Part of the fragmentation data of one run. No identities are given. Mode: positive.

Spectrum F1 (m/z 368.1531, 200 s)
84.080   8; 120.080   7; 124.075   7; 129.104   6; 173.130   6;
177.090   10; 191.097   8; 204.100   11; 206.117   100; 207.120   9;
224.078   6; 262.073   6; 266.094   8; 267.100   6; 282.086   5;
297.110   19; 325.107   8; 368.148   56

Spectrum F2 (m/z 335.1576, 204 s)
84.080   35; 99.045   48; 126.068   32; 138.042   35; 143.116   36;
156.078   43; 161.065   56; 164.073   31; 170.055   32; 193.120   31;
204.073   33; 233.075   63; 238.096   48; 249.087   41; 251.073   31;
261.134   33; 291.126   44; 313.141   100

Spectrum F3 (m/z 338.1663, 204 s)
120.079   28; 124.076   27; 130.085   16; 153.095   19; 180.100   16;
205.085   13; 229.178   13; 240.147   17; 246.078   16; 249.046   14;
335.660   13; 338.163   100

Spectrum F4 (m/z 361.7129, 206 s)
70.030   7; 84.081   22; 86.097   29; 120.080   33; 124.075   9;
128.106   11; 129.102   100; 132.101   8; 173.130   51; 174.133   11;
184.107   12; 209.092   32; 226.119   14; 241.131   7; 244.130   19;
269.119   8; 294.176   7; 299.057   8

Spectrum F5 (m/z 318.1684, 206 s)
70.064   21; 120.078   27; 124.076   36; 130.066   33; 150.090   19;
152.071   41; 163.082   17; 180.100   100; 192.117   69; 194.081   75;
195.088   59; 196.093   17; 215.097   18; 229.133   31; 240.055   21;
265.042   21; 301.156   36; 315.658   27

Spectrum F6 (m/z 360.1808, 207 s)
86.096   12; 129.103   26; 173.128   23; 180.106   13; 188.075   8;
218.084   12; 222.068   14; 223.115   10; 226.121   15; 232.110   13;
244.126   11; 267.099   11; 277.090   9; 295.100   9; 331.170   8;
357.669   17; 358.197   8; 360.178   100

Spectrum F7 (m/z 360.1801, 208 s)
86.098   6; 89.058   6; 123.047   4; 124.075   5; 127.088   4;
180.101   6; 189.097   4; 199.180   14; 232.110   7; 233.068   6;
234.075   5; 267.096   4; 298.106   5; 313.106   4; 341.148   10;
357.669   12; 358.172   4; 360.175   100

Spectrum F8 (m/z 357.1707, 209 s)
86.095   40; 89.059   12; 123.044   11; 124.077   23; 144.079   11;
166.053   12; 192.100   20; 199.182   32; 219.063   13; 220.938   10;
224.052   14; 233.065   12; 235.081   10; 265.075   13; 295.124   12;
313.113   11; 335.154   17; 357.168   100

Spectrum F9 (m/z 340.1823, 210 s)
84.080   21; 124.075   16; 126.091   12; 129.104   13; 164.069   100;
165.073   97; 166.074   19; 182.082   53; 184.079   12; 188.070   20;
251.070   17; 295.148   13; 296.128   14; 299.135   14; 302.177   13;
337.672   20; 338.169   38; 340.178   94

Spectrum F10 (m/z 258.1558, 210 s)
98.069   4; 98.095   3; 110.061   4; 119.063   4; 120.068   12;
124.072   5; 126.090   5; 134.083   40; 141.091   17; 148.080   7;
155.089   10; 162.104   4; 164.094   100; 166.084   3; 198.101   6;
212.921   6; 219.112   3; 227.120   4

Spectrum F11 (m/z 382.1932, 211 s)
89.059   2; 123.081   2; 124.078   2; 133.086   3; 161.060   3;
166.086   2; 183.082   2; 226.041   2; 260.124   4; 261.123   2;
302.172   2; 305.160   2; 321.123   2; 347.166   3; 350.189   2;
379.683   16; 380.179   3; 382.189   100

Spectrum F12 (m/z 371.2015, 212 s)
84.079   33; 89.059   100; 99.044   28; 111.046   23; 129.054   23;
130.085   26; 133.085   54; 170.059   40; 180.106   27; 217.105   24;
287.148   29; 303.136   29; 305.156   30; 311.945   29; 331.171   49;
347.167   64; 349.187   38; 369.216   38

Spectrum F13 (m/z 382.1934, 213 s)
99.042   2; 124.078   2; 180.102   9; 187.110   2; 203.075   2;
260.132   2; 303.133   2; 303.170   5; 304.166   2; 322.161   1;
325.127   2; 347.188   2; 363.111   2; 379.181   2; 379.680   4;
380.182   4; 380.241   2; 382.188   100

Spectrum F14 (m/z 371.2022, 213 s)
69.032   64; 84.080   34; 87.046   32; 89.059   65; 99.042   33;
111.043   37; 133.087   73; 170.058   82; 175.100   41; 180.098   65;
196.139   33; 214.055   34; 221.107   32; 287.149   52; 317.993   48;
331.177   41; 347.164   100; 371.199   47

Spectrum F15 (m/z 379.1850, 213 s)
120.080   21; 124.078   11; 126.090   14; 166.085   19; 180.102   100;
181.104   12; 219.140   13; 221.144   14; 225.068   10; 228.020   13;
247.150   16; 248.113   12; 256.141   12; 282.119   14; 303.168   28;
347.166   15; 357.169   10; 377.222   11

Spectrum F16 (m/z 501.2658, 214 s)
86.095   9; 130.085   9; 132.101   11; 170.058   7; 180.104   15;
215.136   7; 229.149   6; 266.105   6; 286.109   6; 291.033   7;
338.131   7; 375.116   7; 396.147   11; 419.017   6; 425.162   9;
498.253   18; 499.252   24; 501.259   100

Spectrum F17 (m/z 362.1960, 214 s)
84.080   3; 89.060   5; 124.078   3; 133.089   4; 144.075   6;
168.102   3; 184.095   4; 188.919   4; 192.119   3; 196.086   4;
225.153   3; 241.105   3; 316.948   3; 328.154   4; 359.182   4;
359.683   9; 360.177   6; 362.192   100

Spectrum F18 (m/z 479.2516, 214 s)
110.066   3; 111.043   3; 120.078   4; 130.063   4; 130.086   3;
156.078   3; 180.099   9; 304.168   3; 367.138   3; 387.082   3;
431.222   3; 459.177   3; 463.213   3; 476.238   16; 476.737   16;
477.238   11; 477.733   3; 479.247   100

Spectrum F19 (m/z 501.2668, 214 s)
89.057   29; 108.083   24; 124.079   32; 201.122   89; 203.118   27;
229.152   63; 288.141   24; 328.189   26; 329.147   28; 345.137   29;
361.148   24; 377.168   27; 433.199   24; 498.255   100; 498.764   39;
499.183   37; 499.255   28; 499.285   30

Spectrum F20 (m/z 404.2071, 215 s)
69.033   1; 86.096   3; 89.059   4; 136.075   1; 180.099   1;
261.136   1; 303.146   1; 305.153   1; 321.134   1; 331.170   1;
347.166   2; 347.197   1; 401.193   3; 401.693   5; 402.159   1;
402.190   1; 402.699   1; 404.201   100

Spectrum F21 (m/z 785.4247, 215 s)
133.086   1; 288.155   1; 697.249   1; 785.414   100

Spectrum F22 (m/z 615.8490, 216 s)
159.076   27; 180.100   8; 199.105   14; 229.155   100; 230.155   14;
246.109   25; 376.227   9; 493.289   44; 493.801   13; 494.291   9;
513.304   8; 527.802   11; 537.303   7; 539.218   7; 559.318   11;
606.843   8; 607.344   7; 614.230   10

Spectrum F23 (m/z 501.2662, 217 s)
86.096   1; 89.059   3; 133.085   3; 143.118   1; 155.071   1;
180.103   2; 199.093   1; 327.194   1; 345.145   1; 374.177   1;
437.235   2; 476.234   1; 483.257   1; 486.173   1; 498.248   12;
498.753   13; 499.256   4; 501.259   100

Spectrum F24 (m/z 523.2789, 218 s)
86.096   8; 120.079   6; 166.083   3; 180.103   5; 225.124   3;
229.157   3; 284.180   3; 303.171   4; 306.091   3; 317.151   3;
390.177   3; 493.249   3; 520.273   15; 520.767   9; 521.126   3;
521.211   7; 521.267   5; 523.272   100

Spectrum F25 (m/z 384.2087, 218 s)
70.066   4; 89.059   5; 124.075   6; 126.090   2; 136.074   2;
177.108   2; 180.101   4; 251.082   2; 258.137   4; 259.131   3;
260.130   5; 261.128   3; 277.113   2; 338.187   7; 381.203   2;
381.696   9; 382.195   5; 384.205   100

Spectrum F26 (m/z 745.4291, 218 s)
70.065   1; 129.102   1; 133.077   1; 319.100   1; 365.188   1;
390.176   1; 423.226   1; 545.237   1; 581.210   1; 622.023   1;
625.283   1; 644.012   1; 742.255   2; 742.388   4; 743.193   1;
743.413   1; 745.419   100

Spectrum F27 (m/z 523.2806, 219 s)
89.059   33; 116.069   9; 117.073   8; 133.087   31; 166.094   7;
177.115   10; 217.109   11; 243.128   9; 303.165   16; 332.185   7;
345.146   8; 349.186   13; 507.192   8; 520.206   10; 520.265   100;
520.761   72; 521.127   9; 521.265   34

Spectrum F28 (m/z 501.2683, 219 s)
89.059   84; 111.044   36; 133.085   100; 155.073   43; 199.101   20;
217.137   24; 243.125   33; 245.134   20; 287.148   19; 303.169   23;
327.189   19; 374.081   18; 375.162   21; 457.202   27; 498.255   86;
498.747   45; 499.247   22; 499.289   21

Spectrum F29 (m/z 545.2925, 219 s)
86.094   3; 130.062   2; 175.037   2; 215.138   3; 217.106   2;
305.149   2; 334.144   2; 349.182   2; 381.176   2; 407.138   2;
411.218   2; 419.179   2; 467.227   2; 542.277   15; 542.778   7;
543.245   4; 543.281   3; 545.285   100

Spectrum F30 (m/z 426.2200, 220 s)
89.056   1; 120.082   1; 129.050   1; 133.084   1; 175.093   1;
180.102   2; 299.136   1; 303.132   1; 304.132   1; 305.153   1;
391.195   2; 393.205   1; 401.695   1; 402.701   1; 423.210   3;
423.707   4; 424.210   2; 426.214   100

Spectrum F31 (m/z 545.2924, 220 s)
86.096   4; 89.059   3; 133.085   11; 303.168   5; 305.152   2;
396.148   2; 398.177   2; 402.658   2; 413.213   2; 417.178   2;
418.192   4; 420.213   3; 481.247   3; 485.164   2; 542.279   15;
542.779   6; 543.272   5; 545.286   100

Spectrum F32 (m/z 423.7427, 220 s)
89.060   94; 111.040   51; 130.085   32; 133.086   35; 148.074   32;
166.085   42; 180.102   100; 201.116   36; 218.114   36; 256.059   32;
274.131   34; 325.124   42; 331.173   34; 343.096   49; 361.114   31;
370.441   32; 393.161   35; 421.191   52

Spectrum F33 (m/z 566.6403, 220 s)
86.096   64; 101.071   43; 159.096   26; 180.103   29; 218.114   35;
228.136   21; 303.174   24; 438.218   47; 458.188   25; 527.202   46;
545.191   25; 545.224   23; 563.236   22; 564.182   28; 564.256   31;
564.293   100; 564.347   24; 564.790   84

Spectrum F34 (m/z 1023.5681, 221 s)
168.065   5; 274.112   6; 303.173   6; 565.625   5; 728.764   6;
1023.564   100

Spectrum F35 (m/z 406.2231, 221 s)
89.060   3; 100.078   2; 124.076   3; 133.085   3; 144.075   2;
157.085   3; 177.111   2; 180.100   2; 221.142   2; 235.143   2;
263.138   2; 319.031   2; 344.142   2; 403.207   7; 403.711   6;
404.204   5; 404.708   4; 406.218   100

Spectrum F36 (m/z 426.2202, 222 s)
117.068   7; 122.065   7; 133.086   5; 180.101   15; 237.102   5;
239.145   6; 301.113   5; 303.136   6; 304.123   5; 333.104   4;
335.025   5; 347.159   5; 365.103   7; 368.138   4; 388.192   5;
424.178   7; 426.214   100

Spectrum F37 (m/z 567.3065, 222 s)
70.066   10; 86.098   8; 89.060   11; 133.087   14; 217.108   9;
261.129   11; 291.173   9; 303.170   22; 305.163   12; 396.139   10;
519.110   8; 542.275   10; 564.238   11; 564.288   100; 564.794   59;
565.290   53; 565.381   10; 565.783   11

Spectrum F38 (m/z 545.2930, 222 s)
89.059   1; 133.086   3; 137.058   1; 177.112   1; 195.118   1;
199.094   1; 217.105   1; 261.132   1; 287.142   1; 305.162   1;
331.177   1; 542.214   1; 542.277   13; 542.780   7; 543.279   4;
543.785   1; 545.285   100

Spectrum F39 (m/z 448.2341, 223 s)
89.060   1; 111.042   1; 126.098   1; 133.085   1; 164.070   1;
324.095   1; 341.136   1; 359.155   1; 365.099   1; 377.162   1;
383.112   2; 428.169   2; 429.169   1; 445.221   4; 445.722   5;
446.184   3; 446.718   1; 448.228   100

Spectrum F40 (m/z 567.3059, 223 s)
86.097   2; 89.058   3; 133.087   3; 137.059   1; 177.111   1;
180.101   2; 181.051   1; 213.119   2; 261.128   2; 270.069   1;
303.173   4; 437.240   1; 564.295   12; 564.794   10; 565.230   2;
565.285   9; 565.798   2; 567.299   100

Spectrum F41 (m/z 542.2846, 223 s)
89.059   92; 95.050   22; 133.086   100; 155.069   24; 173.084   20;
199.094   23; 213.157   47; 221.133   21; 229.155   65; 230.165   23;
234.112   31; 261.136   31; 287.156   26; 305.154   43; 371.221   21;
393.210   30; 437.235   25; 540.168   31

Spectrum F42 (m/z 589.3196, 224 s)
229.154   2; 261.128   1; 303.177   2; 394.177   1; 421.218   1;
437.238   1; 502.192   1; 505.111   1; 513.108   1; 538.230   1;
541.118   1; 558.034   1; 586.048   1; 586.304   12; 586.805   6;
587.305   6; 587.809   2; 589.312   100

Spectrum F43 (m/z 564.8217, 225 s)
87.044   29; 89.060   100; 133.087   87; 151.097   20; 177.112   45;
180.099   33; 199.097   38; 217.104   22; 261.131   43; 287.149   20;
303.167   31; 331.174   21; 349.187   34; 393.207   26; 437.238   23;
481.261   20; 542.778   21; 563.280   33

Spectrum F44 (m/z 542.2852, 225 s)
81.032   17; 89.059   81; 133.085   100; 151.098   17; 155.069   21;
157.084   17; 177.112   28; 213.155   34; 229.158   34; 234.110   20;
283.174   18; 287.150   35; 303.162   19; 305.152   19; 327.133   17;
375.219   17; 418.195   30; 419.162   16

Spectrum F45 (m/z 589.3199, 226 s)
89.058   3; 133.085   4; 155.069   1; 177.112   2; 261.129   1;
303.173   2; 304.174   1; 327.190   1; 375.199   1; 393.202   1;
437.243   1; 532.094   1; 568.298   1; 569.177   1; 586.305   17;
586.806   13; 587.296   3; 589.312   100

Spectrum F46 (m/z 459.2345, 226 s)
107.048   9; 158.098   11; 172.112   11; 187.100   27; 187.135   16;
188.145   10; 205.112   10; 208.076   16; 218.118   65; 219.122   13;
230.117   28; 232.131   11; 348.179   14; 393.212   12; 413.223   15;
441.216   18; 442.218   10; 459.229   100

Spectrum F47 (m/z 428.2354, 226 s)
133.088   27; 189.056   17; 279.101   19; 292.175   16; 303.135   21;
304.100   20; 349.176   16; 355.115   17; 365.099   45; 385.182   17;
389.194   100; 390.198   21; 396.147   17; 407.200   28; 414.154   21;
425.218   31; 426.221   29; 426.717   26

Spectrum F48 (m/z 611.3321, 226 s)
89.058   1; 133.089   1; 177.111   1; 180.101   1; 259.139   1;
261.129   1; 265.127   1; 303.166   1; 305.154   1; 347.155   1;
481.263   1; 482.224   1; 545.202   1; 608.315   16; 608.819   9;
609.317   6; 609.810   1; 611.324   100

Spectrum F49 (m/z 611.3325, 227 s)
86.094   1; 124.075   1; 133.087   2; 177.113   2; 217.107   1;
261.126   1; 305.160   2; 343.170   1; 344.171   1; 398.193   1;
437.233   1; 600.343   1; 608.211   1; 608.314   13; 608.818   9;
609.240   1; 609.318   6; 611.325   100

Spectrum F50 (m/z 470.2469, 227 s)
89.063   1; 99.043   1; 130.085   1; 156.078   1; 166.089   1;
182.092   2; 219.115   2; 287.143   1; 346.119   1; 347.174   5;
393.207   1; 430.993   1; 467.230   5; 467.732   5; 468.185   2;
468.249   1; 468.303   2; 470.242   100

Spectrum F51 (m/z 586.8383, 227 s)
87.044   20; 89.059   100; 133.085   98; 155.068   15; 177.112   33;
197.080   12; 199.096   17; 217.109   14; 239.149   13; 243.123   18;
261.131   25; 303.168   12; 305.157   15; 331.175   28; 393.205   28;
419.225   13; 437.234   18; 578.825   13

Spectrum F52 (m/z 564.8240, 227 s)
87.043   8; 89.058   62; 111.043   14; 133.085   100; 135.074   8;
137.058   8; 155.068   21; 157.085   8; 166.089   8; 177.111   36;
195.123   13; 199.096   10; 221.138   8; 239.149   19; 243.123   16;
287.150   12; 327.203   10; 375.199   13

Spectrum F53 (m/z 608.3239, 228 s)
89.059   46; 133.086   74; 166.085   21; 177.110   35; 180.101   38;
303.169   61; 343.163   100; 345.144   44; 437.234   41; 464.220   23;
470.234   21; 589.304   31; 590.797   27; 591.266   38; 597.288   24;
600.833   34; 605.277   29; 606.299   22

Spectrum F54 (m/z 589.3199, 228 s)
89.059   2; 133.085   3; 177.111   1; 239.149   1; 261.130   1;
287.151   1; 349.182   1; 393.211   1; 437.239   1; 586.304   14;
586.805   8; 587.307   4; 587.810   1; 589.312   100

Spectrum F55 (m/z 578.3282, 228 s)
87.043   18; 89.059   66; 133.085   100; 155.070   16; 173.078   16;
177.111   35; 199.097   22; 217.104   44; 243.123   15; 261.131   42;
287.150   23; 303.171   14; 305.156   42; 349.183   32; 393.210   64;
437.235   54; 481.258   26; 578.321   31

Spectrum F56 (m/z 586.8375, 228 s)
89.059   64; 131.068   18; 133.085   100; 134.091   22; 155.071   19;
177.111   42; 195.122   34; 217.106   23; 243.125   23; 261.130   53;
287.149   21; 305.157   27; 349.184   24; 393.210   52; 437.233   22;
481.266   20; 578.328   23; 584.274   21

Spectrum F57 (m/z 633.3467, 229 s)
89.059   1; 133.086   2; 166.084   1; 217.103   1; 303.172   2;
305.158   1; 393.204   1; 481.267   1; 508.214   1; 509.222   1;
586.280   1; 622.349   1; 630.330   12; 630.831   9; 631.273   1;
631.338   5; 631.836   2; 633.338   100

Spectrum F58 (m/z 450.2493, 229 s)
89.057   4; 133.085   6; 158.097   3; 213.099   3; 231.074   3;
251.046   3; 256.122   3; 282.147   4; 284.137   3; 318.190   3;
352.120   3; 375.110   4; 376.125   3; 387.142   3; 447.189   5;
447.231   7; 448.225   13; 450.245   100

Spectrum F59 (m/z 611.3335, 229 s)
87.045   1; 89.059   3; 133.085   4; 155.069   1; 177.113   2;
199.094   1; 239.151   1; 243.120   1; 283.175   1; 305.159   1;
349.181   1; 393.212   1; 437.235   1; 608.316   15; 608.818   7;
609.322   5; 609.827   1; 611.325   100

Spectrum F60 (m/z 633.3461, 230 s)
89.060   2; 133.086   4; 177.111   2; 199.097   1; 219.124   1;
243.120   1; 393.214   1; 437.245   2; 481.266   1; 508.218   1;
622.346   1; 630.327   15; 630.833   9; 631.210   1; 631.260   1;
631.331   5; 631.837   2; 633.337   100

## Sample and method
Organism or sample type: Homo sapiens
Acquired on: maXis
Study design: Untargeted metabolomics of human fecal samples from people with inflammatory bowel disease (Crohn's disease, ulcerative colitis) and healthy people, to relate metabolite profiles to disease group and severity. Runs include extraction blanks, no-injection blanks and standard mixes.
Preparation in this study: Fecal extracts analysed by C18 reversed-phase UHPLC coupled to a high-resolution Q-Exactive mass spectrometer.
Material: feces
Clinical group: Crohn's disease
Study: IBD Severity Part 2 Human Samples
Tags: Human, IBD, Fecal, Serum
Repository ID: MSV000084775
